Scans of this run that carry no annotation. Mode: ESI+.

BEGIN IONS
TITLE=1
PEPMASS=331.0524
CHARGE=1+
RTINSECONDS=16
56.9653 469
72.9601 33
80.9480 468
82.0653 35
82.9449 284
96.9218 348
98.9189 113
125.1071 92
128.0016 36
134.0190 35
140.0678 116
142.0179 57
144.0326 37
164.0231 144
172.0287 39
181.0649 53
182.0341 42
183.0441 34
190.0386 35
191.0401 124
199.0757 244
200.0233 92
201.0547 90
211.1047 50
211.9971 167
214.0558 38
217.0863 110
219.0644 41
225.0548 581
231.0645 113
243.0652 670
261.0750 140
269.0440 365
287.0548 999
305.0648 323
331.0520 842
END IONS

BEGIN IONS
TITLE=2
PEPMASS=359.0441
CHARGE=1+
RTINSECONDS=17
62.9821 96
80.9478 10
96.9218 30
112.8957 14
132.0032 104
134.0188 37
138.0525 44
146.0188 42
160.0346 38
175.0452 16
178.0088 19
189.0604 22
191.0405 28
199.9905 193
204.0244 135
226.0064 38
228.0218 9
241.0175 11
243.0344 17
255.0328 81
257.0485 85
269.0483 533
270.0515 25
271.0639 18
283.0264 17
287.0588 150
301.0379 120
313.0346 12
315.0531 51
341.0326 16
359.0439 999
END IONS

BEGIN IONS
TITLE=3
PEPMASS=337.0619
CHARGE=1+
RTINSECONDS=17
61.9744 12
62.9821 32
72.0809 13
77.9691 10
80.9480 40
132.0032 178
134.0185 12
138.0526 73
140.0681 84
146.0187 57
160.0345 32
162.0502 7
164.0294 45
174.0139 9
175.0454 90
178.0087 57
182.0423 15
184.0944 10
189.0616 13
190.0088 8
191.0764 9
203.0403 9
203.0765 139
204.0244 288
205.0275 8
217.0562 64
221.0529 18
221.0872 62
233.0510 55
235.0668 16
247.0664 68
261.0456 31
265.0646 22
279.0560 171
293.0722 11
337.0616 999
END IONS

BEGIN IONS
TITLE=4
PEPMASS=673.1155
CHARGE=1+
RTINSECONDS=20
132.0032 45
175.0451 19
182.0422 17
191.0401 11
199.9907 70
203.0765 18
204.0236 99
217.0561 17
221.0872 12
233.0515 12
247.0673 17
255.0312 10
279.0565 54
315.0792 610
316.0832 21
337.0616 999
338.0645 42
359.0434 37
381.0252 327
382.0294 17
673.1126 11
END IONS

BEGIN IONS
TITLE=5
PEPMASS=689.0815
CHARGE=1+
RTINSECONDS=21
182.0424 39
241.8543 11
257.0739 17
315.0794 999
316.0814 53
337.0611 19
353.0365 146
396.9909 102
END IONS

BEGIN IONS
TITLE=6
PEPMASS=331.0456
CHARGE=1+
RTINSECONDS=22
56.9653 476
72.9600 58
82.0652 34
109.9913 51
124.0066 40
125.1073 108
128.0019 62
130.0176 57
142.0174 101
144.0330 80
146.0123 49
156.0330 46
160.0282 47
164.0230 143
172.0282 68
181.0646 77
182.0332 51
183.0442 52
197.0595 63
199.0752 233
200.0232 79
201.0544 75
213.0547 57
217.0862 117
219.0653 35
225.0547 698
231.0648 80
243.0651 676
245.0444 53
251.0336 69
261.0755 170
269.0443 363
287.0547 999
288.0577 78
305.0653 364
331.0482 681
END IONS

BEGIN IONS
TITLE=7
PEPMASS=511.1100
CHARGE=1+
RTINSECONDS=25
56.9653 27
175.1179 37
181.1039 30
199.0758 45
225.0547 146
243.0639 260
269.0442 123
287.0548 496
305.0654 174
331.0450 999
334.8184 35
349.0538 37
481.5744 37
END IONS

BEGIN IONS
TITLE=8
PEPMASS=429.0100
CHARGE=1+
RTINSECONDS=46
56.9654 53
65.0481 57
105.0708 55
136.0613 239
225.0548 97
243.0653 136
269.0445 87
287.0554 447
305.0659 121
331.0448 999
341.0135 61
342.7322 58
357.7422 59
END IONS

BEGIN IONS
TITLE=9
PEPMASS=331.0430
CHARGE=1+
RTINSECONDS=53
56.9653 465
72.9600 60
83.9228 40
130.0173 38
143.1902 39
164.0230 153
172.0281 79
181.0659 54
189.0544 41
197.0598 57
199.0751 97
200.0224 78
201.0549 45
217.0859 50
225.0546 559
243.0649 581
261.0758 102
269.0443 299
275.1601 49
287.0256 69
287.0546 999
305.0643 311
331.0479 574
END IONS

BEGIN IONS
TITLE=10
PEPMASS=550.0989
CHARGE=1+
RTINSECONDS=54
112.0994 72
144.0804 15
146.0600 177
159.0922 13
188.0706 999
189.0739 63
205.0973 306
206.1005 11
243.0049 10
302.0187 84
346.0089 60
END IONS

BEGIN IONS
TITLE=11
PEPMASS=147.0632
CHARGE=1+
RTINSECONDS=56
91.0542 70
117.0573 18
118.0651 999
119.0685 161
147.0635 57
END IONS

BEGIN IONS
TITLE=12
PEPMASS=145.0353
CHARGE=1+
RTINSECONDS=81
58.0654 15
84.9598 171
97.0078 95
102.0550 12
102.9702 43
104.0087 20
118.0652 242
122.0192 999
END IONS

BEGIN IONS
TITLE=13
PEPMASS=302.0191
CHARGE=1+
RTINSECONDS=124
56.0500 19
65.0398 19
70.0653 233
71.9296 48
72.9373 147
84.9597 20
89.9395 23
90.9476 146
97.0757 47
99.0916 47
99.9480 36
111.0918 30
112.0994 999
115.9792 27
116.9508 94
117.9583 36
125.9612 39
127.9796 23
130.9666 35
132.9456 28
132.9818 28
148.9766 28
150.9927 33
156.0891 43
157.0059 41
174.0087 27
217.0268 26
229.9989 36
243.0069 47
302.0178 103
END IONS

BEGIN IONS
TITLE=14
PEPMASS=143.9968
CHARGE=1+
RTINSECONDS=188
56.9653 21
60.0548 10
60.9581 23
60.9869 20
78.9968 26
84.0710 12
84.9597 999
85.0282 12
97.0075 256
102.0132 27
102.9484 15
102.9702 240
120.0235 551
120.9650 16
120.9809 107
121.0267 23
121.9660 105
122.0191 985
END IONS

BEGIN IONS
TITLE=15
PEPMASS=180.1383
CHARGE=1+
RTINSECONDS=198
56.9652 999
72.9375 30
90.9475 27
97.9912 378
100.0330 28
102.9360 22
113.9634 44
116.0018 481
116.9718 421
134.0123 363
139.9878 110
148.9619 39
155.9746 42
156.9700 50
161.0954 30
180.1382 359
END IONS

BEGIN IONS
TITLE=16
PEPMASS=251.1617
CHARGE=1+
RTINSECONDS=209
229.0740 101
251.1612 999
END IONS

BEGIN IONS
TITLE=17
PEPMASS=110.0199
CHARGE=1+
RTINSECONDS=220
55.0546 37
57.0057 12
67.0547 127
68.9719 33
72.9373 34
77.9988 91
79.0546 20
81.0701 25
86.0066 18
87.0041 999
90.9475 17
96.0091 198
102.9524 16
END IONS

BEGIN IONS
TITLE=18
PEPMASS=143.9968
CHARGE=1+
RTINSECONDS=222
56.9653 43
60.9579 44
71.9521 15
75.9894 11
78.9968 40
79.0180 73
84.9598 856
88.0231 58
97.0076 229
98.0598 14
102.0129 22
102.9483 16
102.9702 192
104.0085 13
120.0236 507
120.9811 97
121.0266 20
121.9660 75
122.0192 999
134.0124 22
END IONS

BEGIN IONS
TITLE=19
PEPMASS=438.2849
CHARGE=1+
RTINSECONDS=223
262.0577 56
274.2156 318
275.2192 67
307.2238 49
438.2859 999
END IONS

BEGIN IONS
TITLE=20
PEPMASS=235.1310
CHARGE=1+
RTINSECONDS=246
50.9352 46
60.0211 46
102.0547 105
104.8927 51
151.0752 168
235.1307 999
END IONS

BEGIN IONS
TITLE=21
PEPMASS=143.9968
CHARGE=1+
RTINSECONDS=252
56.9653 31
60.9580 73
62.9295 25
78.9972 27
79.0179 131
84.9598 755
88.0232 87
97.0075 210
97.1312 14
102.0128 26
102.9703 168
120.0236 477
120.9652 25
120.9807 110
121.9660 178
122.0192 999
END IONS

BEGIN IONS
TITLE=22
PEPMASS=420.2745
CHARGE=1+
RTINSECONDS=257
136.1620 61
221.0326 65
274.2168 101
420.2747 999
END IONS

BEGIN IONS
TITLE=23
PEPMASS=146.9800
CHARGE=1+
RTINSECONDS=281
50.9976 17
51.0109 15
64.9277 193
81.9066 20
97.0080 23
105.0696 29
105.9538 98
119.0856 93
122.0192 116
123.0224 28
123.9644 999
124.0149 293
128.9512 25
130.0289 37
142.0259 22
END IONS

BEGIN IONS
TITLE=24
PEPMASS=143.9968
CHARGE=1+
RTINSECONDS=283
56.9652 55
60.9580 49
60.9868 13
62.9294 131
78.9972 24
79.0181 146
84.9598 770
88.0232 123
97.0076 160
102.9483 20
102.9703 191
103.9553 76
120.0236 379
120.9650 55
120.9808 79
121.9662 870
122.0192 999
134.0122 14
END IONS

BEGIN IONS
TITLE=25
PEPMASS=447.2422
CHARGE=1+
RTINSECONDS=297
57.9059 28
93.9666 32
102.1288 32
152.9438 29
393.2082 52
411.2225 240
429.2303 222
447.2424 999
END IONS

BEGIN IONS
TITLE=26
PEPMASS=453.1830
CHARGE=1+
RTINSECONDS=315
63.0821 50
305.0966 154
343.1349 112
371.1304 999
389.1415 69
END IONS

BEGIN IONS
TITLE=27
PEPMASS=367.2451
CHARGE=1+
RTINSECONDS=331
190.8494 61
193.8948 64
264.9884 270
324.0001 109
357.8527 63
367.2469 999
END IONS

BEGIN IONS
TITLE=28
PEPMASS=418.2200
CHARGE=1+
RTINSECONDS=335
119.0855 999
120.0889 608
121.0922 177
183.9838 12
258.0160 10
259.0102 10
343.8620 10
END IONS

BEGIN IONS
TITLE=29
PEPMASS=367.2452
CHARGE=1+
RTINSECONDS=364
102.9709 55
104.0351 57
137.1369 62
264.9873 246
297.7777 62
324.0000 99
367.2450 999
END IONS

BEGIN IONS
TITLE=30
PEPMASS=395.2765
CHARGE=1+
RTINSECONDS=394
60.9705 35
109.1197 38
395.2758 999
END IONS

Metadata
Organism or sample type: Rattus norvegicus
Mass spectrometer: Q Exactive
Preparation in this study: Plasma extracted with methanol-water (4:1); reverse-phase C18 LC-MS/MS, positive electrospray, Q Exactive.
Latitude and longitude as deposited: 40.10 N, 102.50 W
Time: day 60
Material: blood plasma
Method: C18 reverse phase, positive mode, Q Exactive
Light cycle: circadian disruption
Treatment: control diet
Strain: Sprague-Dawley
Extract: methanol-water (4:1)
Dataset: ONR Primary - Rat - plasma
Tags: GNPS, ONR, sleep, metabolomics
